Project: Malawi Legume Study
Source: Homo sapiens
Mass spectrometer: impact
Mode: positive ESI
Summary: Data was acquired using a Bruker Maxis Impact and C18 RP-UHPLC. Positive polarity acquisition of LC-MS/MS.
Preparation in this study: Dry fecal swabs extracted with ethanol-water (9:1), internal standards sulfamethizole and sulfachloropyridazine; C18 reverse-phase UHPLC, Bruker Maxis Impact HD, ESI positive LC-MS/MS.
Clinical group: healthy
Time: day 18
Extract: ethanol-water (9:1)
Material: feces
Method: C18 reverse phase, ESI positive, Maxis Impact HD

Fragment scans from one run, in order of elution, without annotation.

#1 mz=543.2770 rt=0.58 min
mz	Abund
84.0479	7
116.0696	8
123.0644	7
126.0535	6
140.0677	6
155.0825	6
170.0949	6
171.0860	15
187.1130	28
284.1152	7
284.1616	100
285.1679	26
286.1648	8
298.1403	8
307.0154	6
311.0364	6
319.0635	8
340.1927	9
355.2063	6
357.1797	8
358.1949	10
393.9483	7
426.1060	7
430.0230	7
457.9388	7
484.9488	11
541.0577	7
543.2822	18

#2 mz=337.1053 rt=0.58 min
mz	Abund
86.9997	9
121.0647	10
140.0688	13
159.1036	6
163.9929	11
167.0839	7
181.8394	10
183.0136	6
188.0455	13
194.0141	8
202.1222	7
203.0203	7
221.0429	6
225.1078	6
228.0431	7
231.0599	7
258.8829	7
268.1045	8
271.9681	11
291.1173	12
292.1232	9
303.2073	5
309.8463	11
310.8107	8
313.1919	7
314.1448	10
319.0342	9
337.1030	100

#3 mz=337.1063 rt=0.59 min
mz	Abund
98.0188	6
104.0705	7
119.0888	5
120.0825	7
126.0364	5
134.0198	5
138.0533	11
140.0556	6
186.8987	5
189.1492	6
197.1329	6
198.1134	6
202.0987	5
211.0097	9
220.0306	6
233.0817	7
236.0163	6
242.0407	5
247.0848	5
267.0826	5
271.0754	7
288.9294	7
306.9052	5
318.0023	6
321.1937	6
335.1853	5
335.2313	6
337.1017	100

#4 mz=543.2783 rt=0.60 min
mz	Abund
133.0893	6
138.0555	6
141.1039	8
171.0727	19
178.0981	6
186.0787	7
187.1089	22
204.9104	6
208.1269	7
212.0483	6
252.1185	9
254.1182	13
276.0118	7
284.1602	100
285.1565	9
286.1638	9
298.1382	7
306.9620	8
310.0507	7
355.2073	21
356.2065	7
357.1820	12
366.8813	6
409.0046	9
412.2064	10
435.9832	16
467.6905	8
469.1102	8

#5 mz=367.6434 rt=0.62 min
mz	Abund
125.0060	38
156.1917	34
157.9807	31
179.0746	37
191.0807	37
193.0740	67
194.1318	33
199.0215	32
199.2107	31
201.0925	38
204.0920	60
205.0592	32
207.0190	38
224.1095	36
243.9590	31
243.9906	34
272.0572	36
273.1089	64
285.9210	33
295.1160	100
297.1222	34
303.1183	33
313.1270	36
331.2139	38
337.1090	36
350.1065	46
350.1482	35
351.0976	43

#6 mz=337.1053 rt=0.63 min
mz	Abund
86.0962	10
122.9684	6
132.1060	5
154.0517	5
159.0805	6
159.0980	5
185.1322	6
199.0412	6
201.1070	4
205.0972	7
230.0067	5
231.0326	7
259.0280	5
262.8814	6
266.9029	11
268.1244	4
272.1375	7
273.0843	4
275.0317	7
282.1354	8
289.0542	4
306.9900	5
312.9521	6
320.1366	4
320.8959	5
335.1088	4
335.1910	7
337.1042	100

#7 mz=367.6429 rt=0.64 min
mz	Abund
75.0425	60
129.0265	26
132.1030	30
152.0611	29
159.1218	28
179.0843	32
195.0634	28
206.0601	25
212.0871	32
213.1000	26
230.0947	31
241.9640	25
243.0813	30
244.0999	30
254.0553	31
255.0216	25
258.0942	31
262.9034	25
272.0651	33
291.1174	28
295.1171	100
303.1195	25
314.0760	32
337.2104	26
359.1399	29
366.1389	48

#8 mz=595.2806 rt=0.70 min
mz	Abund
126.0546	39
146.1694	10
164.0729	10
166.0944	18
168.0633	9
187.1101	41
204.0892	23
205.0836	10
246.1447	64
272.1163	9
281.1039	12
315.8229	13
327.2573	10
347.3855	11
350.1547	10
360.9289	9
366.8636	11
445.4491	11
446.8141	11
449.2291	100
450.2354	25
451.0854	9
455.7185	11
463.0981	9
511.0904	10
519.4916	9
585.0471	9
595.2870	41

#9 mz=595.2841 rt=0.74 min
mz	Abund
126.0549	26
163.0374	6
187.1107	9
204.0856	33
212.0947	13
229.1183	20
246.1191	11
246.1463	45
247.1439	9
280.0093	6
288.1616	7
329.1693	9
377.9558	8
405.4274	7
420.3193	6
433.1601	6
449.2283	100
450.2312	38
452.4860	7
465.6739	7
484.3228	6
489.0753	7
511.3287	6
533.7935	7
566.1689	6
577.2690	14
592.2814	7
595.2769	42

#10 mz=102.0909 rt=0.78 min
mz	Abund
84.0787	6
88.0234	19
97.0276	17
102.0892	100

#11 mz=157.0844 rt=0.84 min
mz	Abund
90.9784	9
106.9920	16
110.0699	7
112.0771	6
114.9526	8
115.9625	7
124.9977	16
133.9651	7
134.9850	7
141.9906	11
151.9831	6
157.0845	100

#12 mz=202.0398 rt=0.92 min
mz	Abund
84.9591	7
102.0886	7
107.0444	14
115.0277	34
116.0318	10
117.0114	11
121.0646	24
123.0464	11
129.0073	13
137.0612	8
138.0260	100
138.1263	11
139.0239	11
146.0300	11
146.0539	8
147.0295	9
147.0476	12
161.0019	7
175.0024	10
177.9690	9
178.9875	11
179.9740	11
189.0321	18
189.0558	23
192.0414	10
193.0080	8
194.0057	8
202.0411	59
